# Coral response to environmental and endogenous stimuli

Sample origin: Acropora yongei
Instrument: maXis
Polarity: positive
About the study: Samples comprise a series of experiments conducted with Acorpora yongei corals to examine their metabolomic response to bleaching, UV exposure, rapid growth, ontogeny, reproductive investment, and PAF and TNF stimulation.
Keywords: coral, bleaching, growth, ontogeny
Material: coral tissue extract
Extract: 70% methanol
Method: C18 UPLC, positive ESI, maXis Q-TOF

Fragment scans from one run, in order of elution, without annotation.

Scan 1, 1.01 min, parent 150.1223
94.0654/12% 106.0683/15% 114.9153/14% 118.9241/5% 119.0711/13% 120.0768/12% 122.0962/10% 134.0956/83% 134.9384/12% 135.1039/100% 136.1060/14%

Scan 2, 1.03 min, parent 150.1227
106.0622/7% 107.0730/9% 110.0693/3% 115.0580/9% 116.9294/8% 120.0802/28% 124.9895/3% 134.0947/23% 135.1034/100% 136.1049/14% 148.1149/5%

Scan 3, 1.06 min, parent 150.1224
91.0633/11% 94.0770/9% 95.0718/13% 106.0662/12% 107.0709/10% 107.0853/8% 108.1009/10% 116.0616/10% 119.0695/10% 120.0793/27% 121.0823/11% 122.0940/8% 134.0976/29% 134.9407/10% 135.1050/100% 136.1078/38% 138.0984/11% 148.1052/11%

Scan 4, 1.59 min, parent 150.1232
102.0427/12% 104.0081/20% 106.0660/10% 107.0727/13% 108.0820/15% 115.0516/6% 116.0635/13% 118.0660/11% 120.0812/11% 132.0639/11% 134.0948/50% 134.8341/11% 135.1038/100% 136.1072/19% 136.9405/9% 138.1425/4% 148.1122/6% 150.1239/23%

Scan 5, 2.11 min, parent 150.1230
93.0569/8% 93.0723/17% 103.0588/9% 108.0783/5% 115.0584/9% 117.0625/10% 119.0741/11% 120.0805/21% 132.0026/12% 133.0840/9% 134.0958/54% 135.1037/100% 135.1514/3% 135.1676/5% 136.1102/20% 136.8223/10% 150.1250/8%

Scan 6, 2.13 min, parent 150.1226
106.0639/8% 107.0689/16% 108.0782/9% 118.0619/14% 120.0796/35% 134.0954/56% 135.1036/100% 136.1063/25% 136.1237/15% 148.1126/12% 150.1264/19%

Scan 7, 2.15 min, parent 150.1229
91.0538/7% 103.0505/6% 106.0682/9% 107.0729/9% 116.9358/8% 118.0791/8% 119.0716/15% 120.0803/34% 121.0823/10% 122.0200/8% 122.0895/9% 132.0755/6% 134.0963/71% 135.1032/100% 135.1276/11% 136.1049/21% 138.0866/8% 143.1698/3%

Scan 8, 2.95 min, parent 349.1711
132.9209/68% 166.9399/69% 191.0077/51% 214.8890/80% 221.8972/100% 223.1500/76% 229.0300/78% 256.8968/92% 289.0195/58% 296.8981/86% 315.2375/95% 323.8358/85%

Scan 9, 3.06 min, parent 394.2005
153.0184/67% 159.9714/93% 178.9936/79% 201.0632/60% 208.9588/97% 211.9845/72% 222.1049/63% 236.8756/69% 253.8723/100% 258.9135/58% 262.8512/61% 266.9518/60% 299.3654/94% 318.9268/78% 321.0057/57% 321.1056/92% 327.2075/67% 335.8897/54% 337.1602/67% 340.9199/72% 348.8326/78% 350.8538/72%

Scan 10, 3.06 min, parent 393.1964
105.9413/53% 108.9032/39% 136.9153/75% 149.0222/68% 153.9058/75% 176.0292/63% 177.0049/80% 183.0177/68% 201.0461/65% 211.9062/42% 213.0434/43% 217.9572/100% 220.1545/65% 222.8944/68% 227.0255/49% 267.9509/42% 281.0733/43% 285.1686/52% 307.1141/47% 312.9168/52% 356.8809/63% 357.1103/50%

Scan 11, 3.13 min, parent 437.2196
107.9665/74% 170.9597/53% 182.9774/55% 212.0946/66% 223.0876/68% 246.8784/58% 267.0526/61% 271.3398/100% 292.9098/71% 294.0110/76% 295.1860/72% 304.9140/58% 313.2021/68% 319.1755/63% 330.9005/80% 342.9070/84% 345.8282/78% 351.1818/70% 356.4300/84% 380.8196/61% 381.8728/59% 434.7796/84%

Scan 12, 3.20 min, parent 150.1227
91.0520/18% 92.0497/7% 104.0449/5% 105.0624/6% 108.0813/5% 117.0564/7% 118.0663/6% 118.9849/2% 119.0761/7% 120.0807/26% 121.0824/5% 134.0969/76% 134.9361/5% 135.1041/100% 135.8856/5% 136.1076/11% 137.0224/4% 137.1366/3% 138.9909/7% 147.1284/3% 148.1077/7% 150.1262/33%

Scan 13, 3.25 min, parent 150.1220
92.0536/9% 94.0616/8% 95.0873/5% 106.0622/5% 107.0762/19% 108.0782/13% 115.0540/6% 117.0564/5% 119.0740/6% 120.0800/32% 121.0145/7% 122.1029/6% 123.1033/8% 133.0862/10% 134.0971/75% 135.1040/100% 135.1721/4% 136.1057/15% 136.8780/7% 138.0868/7% 148.1077/7% 150.1251/31%

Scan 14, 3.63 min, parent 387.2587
99.0796/11% 110.0674/13% 160.9952/17% 178.1175/34% 198.0862/15% 201.9392/14% 205.0838/12% 205.1302/100% 206.1346/30% 213.0409/12% 250.9071/13% 255.1124/13% 258.9139/16% 269.9063/13% 271.9175/13% 288.0363/12% 313.2062/11% 333.2402/12% 340.2336/11% 347.8896/13% 352.8627/13% 353.1581/12%

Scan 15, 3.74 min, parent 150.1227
91.0555/4% 93.0701/6% 103.0525/3% 106.0657/4% 107.0732/10% 117.0747/5% 119.0704/4% 120.0813/21% 121.0866/5% 122.0970/4% 123.0987/4% 132.0732/3% 134.0961/56% 134.9406/4% 135.1038/100% 136.1069/14% 137.1108/4%

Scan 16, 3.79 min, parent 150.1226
91.0577/6% 93.0665/5% 95.0738/8% 105.0726/9% 107.0712/6% 109.0736/6% 117.0651/9% 117.0953/8% 120.0794/43% 121.0803/6% 124.0743/8% 127.8649/5% 132.0803/6% 134.0975/96% 135.1029/100% 135.1744/3% 136.0760/3% 136.1055/18% 136.8967/3% 137.0978/5% 144.9544/3% 150.1258/38%

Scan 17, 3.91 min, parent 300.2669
93.0607/15% 101.9545/13% 123.1130/16% 133.1000/16% 140.1414/100% 141.1518/16% 142.1456/14% 145.1245/14% 156.0564/25% 172.1249/19% 177.1214/15% 180.0736/14% 181.0550/13% 207.0758/13% 208.1741/18% 209.0681/15% 209.1494/31% 216.9243/15% 235.1661/16% 263.7329/27% 264.2274/15% 275.1988/17%

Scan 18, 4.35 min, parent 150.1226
91.0555/4% 94.0752/3% 105.0624/2% 107.0690/3% 108.0783/3% 115.0563/3% 116.9317/3% 117.0716/4% 117.8783/5% 118.0621/5% 119.0699/3% 120.0810/32% 121.0847/7% 122.0941/3% 133.0886/4% 134.0270/5% 134.0977/61% 134.9709/3% 135.1048/100% 135.1339/3% 136.1077/7% 148.1175/3%

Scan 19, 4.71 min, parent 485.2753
107.9668/11% 175.1067/12% 177.0477/12% 198.1115/13% 213.1644/11% 293.1285/11% 319.2516/13% 337.2563/52% 338.2549/18% 338.2785/18% 355.2707/12% 370.2421/15% 388.0823/12% 412.2833/100% 413.2820/26% 430.2952/12% 431.2960/27% 466.3091/14% 470.2817/14% 476.2769/19% 483.2491/17% 485.2791/12%

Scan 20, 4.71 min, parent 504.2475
121.0630/84% 158.9639/51% 179.0632/52% 208.0138/56% 215.0237/70% 239.0804/71% 255.1078/53% 285.9125/81% 299.1216/62% 305.1788/59% 321.0776/96% 324.1088/67% 333.2004/75% 347.1404/66% 349.1604/78% 363.1804/71% 366.9410/71% 413.2595/53% 484.2099/68% 486.2419/100% 486.2747/49% 502.4505/77%

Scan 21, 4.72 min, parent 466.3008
147.1174/17% 157.1029/18% 158.0811/39% 159.1143/21% 161.1321/25% 187.1431/17% 209.1313/50% 213.1263/16% 213.1638/39% 214.1659/21% 223.1514/25% 227.1423/45% 227.1745/23% 229.1550/24% 295.2422/29% 304.1931/17% 319.2400/62% 320.2494/17% 337.2531/100% 338.2585/36% 412.2865/94% 413.2953/24%

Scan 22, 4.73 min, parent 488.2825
113.0945/32% 139.1108/35% 175.0749/32% 220.9380/39% 225.1466/45% 227.1428/42% 281.2172/27% 291.1180/39% 295.2069/42% 336.8975/28% 338.8582/32% 367.1541/57% 395.8160/29% 413.2580/37% 421.1041/34% 423.2345/58% 429.3033/30% 432.2814/31% 434.2615/33% 470.2924/100% 471.2728/36% 474.2546/36%

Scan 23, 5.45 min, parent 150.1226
91.0544/3% 93.0735/3% 94.0637/6% 105.0707/3% 106.0616/3% 107.0761/9% 108.9075/2% 115.0521/3% 117.0911/3% 118.0653/3% 119.0707/3% 120.0793/20% 121.0826/5% 122.0173/3% 125.0431/3% 134.0960/51% 135.1036/100% 136.1078/8% 136.1319/3% 137.1135/3% 139.0217/3% 148.1119/3%

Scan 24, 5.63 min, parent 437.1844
123.0769/6% 135.0773/5% 137.0552/6% 173.0426/6% 174.9722/8% 194.0953/10% 231.1040/4% 232.9198/5% 234.8982/6% 235.1331/5% 239.8746/5% 243.0971/7% 259.0995/5% 263.0482/5% 303.1198/9% 304.1257/8% 321.2056/6% 326.1214/6% 341.2509/5% 377.2013/6% 435.2033/6% 437.1907/100%

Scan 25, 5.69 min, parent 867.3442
90.9799/3% 140.0724/6% 226.9477/5% 271.1564/5% 359.2159/4% 389.0820/5% 437.1919/8% 439.2015/4% 453.1679/100% 453.2852/5% 454.1686/50% 455.1673/11% 456.1761/4% 456.8428/4% 463.7983/4% 533.1925/4% 554.8689/5% 614.8959/4% 634.9645/4% 726.6678/4% 794.0341/4% 829.3383/4%

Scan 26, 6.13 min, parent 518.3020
146.9069/12% 146.9827/100% 175.9612/15% 177.0399/11% 184.8862/15% 203.9951/15% 205.1280/13% 212.0286/17% 219.9959/14% 243.9362/13% 251.1124/12% 292.2300/12% 313.2774/76% 313.3229/13% 314.2748/26% 314.8395/11% 355.0311/15% 423.2272/11% 457.0866/16% 459.2553/58% 460.2500/17% 491.3220/13%

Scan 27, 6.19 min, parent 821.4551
163.0772/4% 223.0995/3% 257.0339/4% 288.3331/3% 289.1143/3% 289.1536/100% 289.2056/3% 289.3613/5% 290.1555/24% 291.1529/4% 307.1651/13% 389.2270/3% 420.2790/3% 465.1792/3% 488.8707/3% 501.7905/4% 521.2339/3% 555.2156/4% 555.3196/10% 560.8099/3% 598.7864/3% 706.7207/3%

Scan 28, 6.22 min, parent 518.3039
104.1073/44% 105.1088/5% 146.9823/19% 158.9661/3% 167.0737/3% 179.0602/3% 226.8997/3% 253.2417/4% 257.2479/3% 261.7489/3% 269.8798/4% 291.9468/3% 303.2760/3% 313.2734/8% 314.3303/3% 340.3726/3% 415.2247/5% 459.2462/100% 460.2522/25% 461.2545/4% 479.3429/3% 518.3112/4%

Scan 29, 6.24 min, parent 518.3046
104.1073/51% 105.1092/7% 146.9812/13% 147.9842/3% 240.2382/4% 244.0255/3% 252.1216/4% 252.1546/4% 289.1548/8% 313.2712/24% 314.2727/6% 335.9624/3% 359.2458/3% 371.7821/4% 390.2327/3% 452.8611/3% 459.2470/100% 459.3200/3% 460.2516/39% 460.8539/3% 461.2552/13% 462.2477/6%

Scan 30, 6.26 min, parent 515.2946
104.1075/100% 105.9167/17% 177.0101/23% 184.0800/26% 247.1599/16% 250.1788/24% 262.9259/17% 282.8979/21% 285.1685/20% 289.1446/19% 313.2935/25% 379.9151/17% 384.6506/21% 404.7941/18% 426.0348/15% 449.1251/16% 456.8339/16% 459.2498/100% 460.2489/22% 492.8255/16% 513.3143/22% 515.3019/27%

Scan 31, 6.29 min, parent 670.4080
104.1080/11% 123.0372/6% 124.9986/7% 155.1802/7% 184.0264/7% 184.0727/100% 186.0741/8% 193.1069/9% 234.8983/8% 243.9358/8% 265.1052/8% 286.9430/8% 289.1553/8% 319.2187/6% 377.2286/9% 398.8867/9% 414.8872/6% 442.1437/6% 574.7428/8% 603.2906/6% 652.4243/9% 655.4173/7%

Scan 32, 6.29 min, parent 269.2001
98.9837/100% 116.9834/17% 123.0792/12% 134.8716/12% 134.9410/10% 184.0723/7% 209.1029/12% 228.9129/13% 236.0863/20% 257.1078/17%

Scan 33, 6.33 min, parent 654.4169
135.0057/12% 158.9563/9% 184.0728/100% 185.0779/12% 206.1092/13% 213.0117/9% 217.1181/11% 325.1232/17% 359.2275/11% 380.2223/11% 385.1875/13% 387.1103/11% 392.3316/9% 459.2284/9% 477.8674/13% 482.3671/10% 485.1690/9% 506.3398/9% 589.3963/10% 605.9330/10% 618.4031/9% 635.2761/11%

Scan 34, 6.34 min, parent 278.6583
104.1089/34% 112.9921/32% 131.0002/25% 154.9549/20% 166.0658/21% 175.0409/19% 180.9579/26% 184.0734/100% 192.9606/20% 198.9709/16% 199.1381/17% 208.0081/18% 210.9682/49% 215.9382/17% 226.0407/19% 228.9767/52% 249.1199/16% 254.9899/16% 258.0424/37% 260.7491/19% 260.7877/17% 270.1616/16%

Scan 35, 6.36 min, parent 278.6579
104.1083/25% 112.9910/24% 114.0617/31% 118.9184/30% 124.9987/27% 136.9303/27% 139.0269/24% 139.0569/29% 149.0128/29% 154.9393/28% 162.9495/57% 167.0432/30% 180.9545/33% 184.0721/100% 223.1030/26% 226.0496/24% 227.0231/25% 228.9813/60% 240.0292/26% 240.1370/26% 269.7790/27% 273.0182/30%

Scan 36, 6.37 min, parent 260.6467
104.1095/100% 112.9930/18% 118.9191/18% 122.0745/19% 125.0031/39% 125.0966/21% 131.0022/19% 163.9556/15% 164.9688/19% 172.9565/20% 180.9561/23% 184.0721/36% 192.9542/32% 196.9507/23% 208.0023/19% 211.9705/19% 228.9854/22% 236.9741/15% 240.0291/21% 243.0261/22% 244.0277/17% 254.9934/17%

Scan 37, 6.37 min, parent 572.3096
104.1079/33% 106.1096/13% 184.0778/16% 222.9336/14% 251.0238/11% 266.9784/15% 288.9627/17% 354.9182/15% 379.8851/12% 423.2243/15% 439.0945/14% 445.2646/100% 446.2776/31% 447.2767/22% 448.7847/11% 478.6599/12% 504.3396/31% 505.3318/13% 505.3647/15% 506.2506/11% 523.9739/14% 570.2386/15%

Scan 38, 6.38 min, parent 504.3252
104.1071/34% 105.1137/4% 125.0566/3% 146.9818/3% 195.0145/3% 198.9865/3% 237.1274/3% 275.1533/3% 288.9256/4% 318.8671/3% 320.2617/3% 330.9122/3% 389.2408/3% 401.2376/3% 410.4527/4% 441.8346/3% 444.1593/3% 445.2679/100% 446.2713/25% 447.2745/3% 461.2679/3% 478.2510/3%

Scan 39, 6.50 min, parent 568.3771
107.9666/14% 119.0849/15% 123.9195/13% 125.0007/13% 149.1341/19% 152.9151/14% 158.9596/21% 175.9475/14% 184.0725/100% 184.1667/17% 185.0698/12% 186.0892/12% 219.1343/14% 221.1540/12% 241.1091/15% 245.1213/11% 268.0066/19% 371.8632/12% 377.1511/14% 482.3608/13% 501.3052/11% 566.3129/13%

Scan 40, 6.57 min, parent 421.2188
120.9752/12% 127.1122/9% 141.0894/10% 146.9838/90% 147.0247/9% 147.9880/9% 177.0897/9% 203.0122/13% 203.0454/10% 220.9307/9% 221.0534/100% 222.0545/9% 231.1311/9% 247.0612/10% 247.2164/11% 261.1182/11% 289.1719/9% 292.9100/10% 319.1365/9% 321.1421/66% 362.2890/10% 419.3136/10%

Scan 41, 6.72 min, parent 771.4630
158.9590/38% 184.0759/50% 200.9536/37% 201.9564/42% 226.9586/100% 262.9293/40% 294.9339/40% 330.9303/46% 397.8782/47% 433.8351/38% 522.6584/37% 547.8513/38% 590.8765/37% 609.0732/39% 615.8896/42% 651.8209/45% 701.0204/39% 712.1294/45% 721.7529/38% 758.2495/38% 761.8267/46% 768.4988/40%

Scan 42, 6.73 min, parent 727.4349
203.1462/69% 236.9163/70% 278.9165/62% 289.1187/90% 291.0033/61% 293.1494/69% 310.3043/100% 321.0282/55% 337.8634/79% 393.2950/66% 417.8403/56% 449.2788/73% 451.3059/90% 527.2598/68% 553.3810/54% 580.7792/75% 663.2679/59% 663.4012/68% 700.8156/96% 711.4611/59% 723.4763/52% 725.3618/51%

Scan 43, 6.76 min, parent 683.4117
107.9648/46% 184.0692/100% 195.0952/47% 226.9454/41% 245.1531/39% 287.1290/48% 371.1736/53% 373.2278/41% 407.1696/40% 412.0876/40% 427.2697/58% 441.8475/41% 460.2108/38% 488.9033/39% 523.0730/39% 524.8359/45% 538.2934/47% 550.1367/50% 558.3780/41% 625.3596/41% 681.3694/39% 681.4733/43%

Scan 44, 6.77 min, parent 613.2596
137.0602/6% 173.0876/7% 211.1284/6% 225.1053/8% 270.9246/6% 272.9330/6% 299.1185/7% 301.1393/34% 302.1501/13% 307.2478/8% 317.1178/7% 321.9166/6% 335.1255/100% 336.0513/7% 336.1304/34% 337.1231/7% 356.1495/9% 392.8885/7% 420.8478/6% 433.9930/7% 487.2953/8% 537.8225/6%

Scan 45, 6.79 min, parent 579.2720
135.0569/7% 184.0726/100% 185.0790/7% 186.0788/7% 238.1492/9% 245.0690/7% 247.1984/9% 265.1770/7% 270.3091/7% 272.3218/10% 301.1416/100% 302.1470/23% 303.1413/7% 303.3394/8% 311.2234/9% 340.3040/7% 349.2352/8% 379.2730/7% 434.8309/10% 491.4059/8% 577.3459/7% 577.4285/7%

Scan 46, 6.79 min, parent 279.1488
121.0281/7% 121.0522/5% 121.0916/9% 123.0088/4% 124.0883/8% 131.0102/3% 149.0242/100% 150.0247/14% 164.9358/6% 167.0383/6% 172.0889/8% 183.1019/5% 184.0725/6% 198.9131/6% 217.1362/5% 219.0583/5% 226.0170/7% 236.9254/6% 261.0193/7%

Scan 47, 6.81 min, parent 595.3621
184.0646/39% 200.9454/30% 210.0917/31% 260.8973/30% 271.1508/29% 281.1345/43% 301.1432/36% 302.1518/33% 317.1103/100% 318.1216/36% 365.1939/42% 368.1358/33% 371.1470/30% 391.1785/45% 397.2676/37% 420.8521/39% 467.3082/33% 482.8367/38% 506.2291/37% 533.3874/41% 573.3281/42% 593.3857/34%

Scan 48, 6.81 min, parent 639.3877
184.0701/61% 200.9539/74% 226.9635/61% 269.1424/86% 291.1527/64% 295.1052/75% 301.1369/68% 304.8914/57% 330.9018/50% 338.9214/75% 344.9530/69% 363.2303/68% 364.2019/100% 378.9244/78% 381.1241/53% 444.8606/58% 555.3304/60% 561.3779/61% 568.9999/69% 570.0970/64% 596.3369/96% 637.3209/67%

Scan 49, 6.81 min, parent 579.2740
104.1062/3% 125.0568/2% 135.0084/3% 137.8863/3% 184.0732/13% 200.9454/3% 240.1066/2% 251.0653/2% 259.1131/3% 293.1494/3% 301.0665/3% 301.1413/100% 302.1463/18% 302.9064/3% 303.1450/3% 304.1500/3% 319.1528/3% 328.9317/3% 405.3046/2% 515.2377/3% 541.1741/2% 577.1992/2%

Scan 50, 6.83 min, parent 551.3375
124.9921/27% 184.0718/100% 209.9328/29% 239.1205/36% 251.1249/31% 257.1974/39% 262.9164/29% 273.0873/27% 288.9139/38% 292.9038/32% 309.2042/33% 363.2867/37% 373.8853/27% 390.8750/29% 391.2607/29% 415.0539/29% 433.8476/38% 448.3087/28% 448.8693/32% 470.8549/34% 488.3046/47% 492.3501/30%

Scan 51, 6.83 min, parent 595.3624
107.9619/61% 169.0530/49% 184.0736/53% 187.0954/43% 188.9182/59% 191.0991/70% 204.9512/53% 236.9252/56% 277.1442/48% 317.1069/97% 319.2261/47% 320.8817/60% 323.0886/42% 327.1255/52% 339.1592/47% 371.1696/66% 392.8724/100% 408.8576/56% 424.2184/44% 440.2589/43% 473.0210/50% 473.3240/42%

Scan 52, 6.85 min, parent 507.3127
175.1483/69% 250.9380/50% 295.1483/54% 304.8999/56% 305.9189/74% 307.1733/54% 309.1332/49% 315.2445/100% 326.8833/90% 328.9194/57% 350.1307/64% 371.2911/58% 381.8143/54% 384.1316/72% 391.2830/93% 401.1706/68% 417.1879/50% 421.2259/61% 423.1928/49% 490.3281/61% 491.3157/60% 505.3586/49%

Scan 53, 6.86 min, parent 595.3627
158.9660/43% 175.9499/63% 184.0735/66% 207.1330/32% 220.9406/51% 238.9474/33% 256.0871/45% 263.1576/32% 270.3178/54% 291.2295/46% 294.9363/59% 319.0473/43% 331.2251/100% 349.1892/37% 372.1506/38% 401.2224/33% 429.8883/32% 459.3000/36% 480.8032/37% 509.1505/38% 517.8633/36% 593.3831/32%

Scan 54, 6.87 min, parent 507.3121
135.1141/84% 139.0734/64% 143.0603/73% 186.0915/61% 234.9221/81% 249.1535/80% 274.9674/63% 289.2188/66% 314.8804/59% 315.1948/61% 332.0885/73% 350.1491/77% 393.3048/80% 404.8098/61% 408.8457/77% 409.2746/71% 418.2859/64% 435.2772/66% 448.2226/63% 480.9949/100% 505.1857/70% 505.2808/73%

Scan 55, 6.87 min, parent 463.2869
181.0815/44% 193.9258/45% 215.0901/38% 226.9113/33% 234.0749/40% 252.0361/40% 265.0786/37% 265.1628/37% 266.8994/42% 290.2588/37% 291.1104/37% 319.0685/34% 335.1893/46% 337.1587/100% 339.0516/39% 355.1907/33% 360.0796/35% 366.8825/37% 377.1846/67% 425.8743/40% 461.2466/32% 461.3279/33%

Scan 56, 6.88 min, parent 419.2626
117.0692/92% 163.0186/51% 194.9359/85% 199.1064/97% 233.0681/54% 235.0502/75% 249.9269/65% 285.1045/40% 293.1336/48% 303.1585/100% 317.2049/54% 333.2101/46% 334.1735/35% 347.1836/54% 361.1907/45% 417.2242/43% 417.2527/60% 417.2974/77%

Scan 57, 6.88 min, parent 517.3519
121.0998/44% 123.0347/72% 158.9634/100% 181.0789/93% 230.9160/56% 243.1277/84% 268.8799/84% 272.9383/53% 279.0115/84% 306.9778/47% 319.1147/96% 319.1786/72% 330.8711/100% 333.2247/67% 336.1081/86% 365.1197/47% 367.1189/79% 383.8740/46% 431.8254/49% 457.2803/46% 482.8429/53% 496.8582/46%

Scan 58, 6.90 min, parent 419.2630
121.0649/50% 142.0596/76% 150.0296/48% 155.0684/100% 156.0786/39% 171.0559/38% 178.9589/42% 182.1142/34% 187.0730/54% 220.9377/42% 269.1118/47% 292.1269/42% 293.1382/38% 294.1303/36% 306.8839/41% 309.1298/48% 309.1682/34% 333.1678/49% 348.1302/56% 361.2629/53% 411.3430/38% 412.8539/46%

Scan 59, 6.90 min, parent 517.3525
107.9665/59% 135.0032/43% 158.9710/100% 163.1128/85% 175.9552/59% 175.9790/43% 180.9666/64% 186.0347/79% 194.9444/71% 220.9407/51% 223.0876/45% 253.0991/40% 316.9961/49% 319.1666/85% 345.1437/44% 347.2284/43% 367.2031/48% 373.2187/48% 392.8593/46% 405.1025/49% 470.7930/53% 515.3619/52%

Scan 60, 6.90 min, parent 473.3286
107.9623/56% 158.9635/57% 168.9308/81% 207.0585/64% 211.0900/78% 219.0987/43% 228.8944/49% 233.0866/97% 272.9188/54% 276.8850/65% 305.1560/100% 313.9068/56% 325.2195/68% 337.1892/56% 361.1986/49% 387.3093/69% 388.3166/73% 391.1965/49% 409.0495/48% 431.3627/46% 469.7098/56% 471.7349/56%

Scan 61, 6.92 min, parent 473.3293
107.9665/60% 137.0993/69% 207.0585/75% 230.9041/76% 250.9507/100% 255.0500/52% 257.1424/78% 267.1143/78% 269.8861/96% 292.8927/78% 301.1447/70% 363.9611/61% 387.3132/70% 407.1680/70% 408.3294/31% 413.3434/70% 416.2901/52%

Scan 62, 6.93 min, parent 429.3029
142.0364/16% 146.0995/23% 158.9585/39% 162.0926/24% 171.1158/19% 172.0856/23% 189.0462/24% 197.0815/15% 206.9326/19% 207.1359/19% 242.9262/26% 251.1241/15% 261.1341/17% 279.0217/23% 286.0363/15% 307.2048/18% 311.2187/17% 311.2919/100% 312.2982/38% 383.1844/39% 387.1448/16% 390.1816/24%

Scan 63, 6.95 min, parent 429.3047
158.9715/70% 163.1053/100% 272.1207/79% 277.1502/65% 301.2105/48% 311.2940/100% 427.7827/62%
